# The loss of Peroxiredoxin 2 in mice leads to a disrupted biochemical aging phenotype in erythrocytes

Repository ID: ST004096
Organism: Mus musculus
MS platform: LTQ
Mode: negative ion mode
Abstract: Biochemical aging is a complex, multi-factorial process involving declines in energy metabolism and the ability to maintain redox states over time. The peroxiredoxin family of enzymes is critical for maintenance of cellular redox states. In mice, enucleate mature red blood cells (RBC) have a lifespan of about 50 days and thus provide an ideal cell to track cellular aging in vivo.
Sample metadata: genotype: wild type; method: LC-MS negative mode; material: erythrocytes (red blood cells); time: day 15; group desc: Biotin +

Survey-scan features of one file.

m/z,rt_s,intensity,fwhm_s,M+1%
265.0,33,6.9e5,3,4
132.1,33,1.6e5,3,-
530.8,33,7.9e4,3,8
339.0,33,3.2e4,3,-
450.8,34,3.3e4,2,-
185.0,35,1.4e5,3,5
167.1,35,2.5e4,3,-
362.8,36,5.3e4,2,-
283.0,36,2.8e4,3,-
169.0,36,3.6e4,3,-
380.7,36,2.1e4,2,-
122.4,36,1.8e4,5,-
195.0,37,3.5e5,3,-
586.4,37,4.4e4,2,-
171.1,37,3.3e4,3,-
366.7,37,1.8e4,2,6
269.0,37,1.3e4,3,-
292.9,37,1.7e5,3,-
390.6,37,1.4e5,2,2
143.0,37,9.2e4,3,-
488.5,37,8.2e4,2,-
130.1,37,1.6e4,3,-
229.1,37,1.5e4,3,-
506.0,37,4.2e4,2,13
603.6,37,2.8e4,2,-
252.5,37,1.8e4,2,-
146.1,38,3.6e4,3,-
207.0,38,3.0e4,2,-
806.6,38,1.4e4,2,-
133.0,39,2.2e5,2,-
611.1,39,1.2e5,3,27
708.8,39,4.0e4,2,30
515.4,39,3.7e4,2,-
197.9,39,3.7e4,2,-
303.0,39,3.4e4,2,21
517.4,39,3.3e4,3,-
461.7,39,2.8e4,2,-
182.0,39,2.2e4,2,-
159.0,39,2.0e4,4,-
328.8,39,1.9e4,2,-
409.3,39,1.5e4,5,-
355.3,39,1.4e4,2,-
195.8,39,7.7e4,2,20
193.8,39,5.8e4,2,-
460.4,39,4.7e4,3,-
462.5,39,4.7e4,2,37
513.2,39,4.0e4,2,-
141.0,39,3.6e4,2,-
565.1,39,2.8e4,3,-
464.5,39,2.2e4,3,-
519.5,39,2.0e4,2,-
356.3,39,1.8e4,5,-
514.6,39,1.7e4,3,-
301.4,39,1.4e4,2,-
328.1,39,1.4e4,2,-
99.2,40,2.0e5,3,6
158.4,40,1.9e4,2,-
200.9,40,1.8e4,4,-
465.5,40,1.7e4,3,-
193.1,40,1.6e4,3,-
119.0,40,1.2e5,2,-
505.9,40,3.2e4,3,49
230.9,40,3.1e4,5,-
216.8,40,2.3e4,1,-
154.9,40,2.1e4,1,-
111.0,40,2.0e4,1,-
109.0,40,1.9e4,2,-
177.0,40,1.9e4,1,-
199.0,40,1.7e4,3,-
205.0,40,1.4e4,2,-
601.8,40,1.4e4,6,-
135.0,41,1.1e5,3,-
125.1,41,5.4e4,2,-
218.9,41,4.9e4,2,-
121.1,41,4.2e4,2,-
633.2,41,4.2e4,3,-
634.4,41,4.1e4,2,51
250.8,41,4.1e4,2,-
137.1,41,3.7e4,2,-
252.6,41,3.2e4,1,-
498.6,41,2.7e4,2,-
412.2,41,2.4e4,6,-
591.9,41,2.3e4,4,-
484.5,41,2.3e4,4,-
620.4,41,2.1e4,4,-
398.6,41,2.1e4,3,-
324.6,41,2.0e4,1,-
436.6,41,2.0e4,4,-
625.6,41,1.9e4,3,-
500.7,41,1.9e4,3,-
486.5,41,1.9e4,4,-
438.8,41,1.9e4,2,-
518.5,41,1.7e4,3,-
127.1,41,1.7e4,3,-
350.0,41,1.7e4,3,-
340.7,41,1.6e4,2,-
416.9,41,1.4e4,4,-
240.9,41,1.4e4,2,-
579.2,41,1.3e4,3,-
244.8,41,2.5e5,3,6
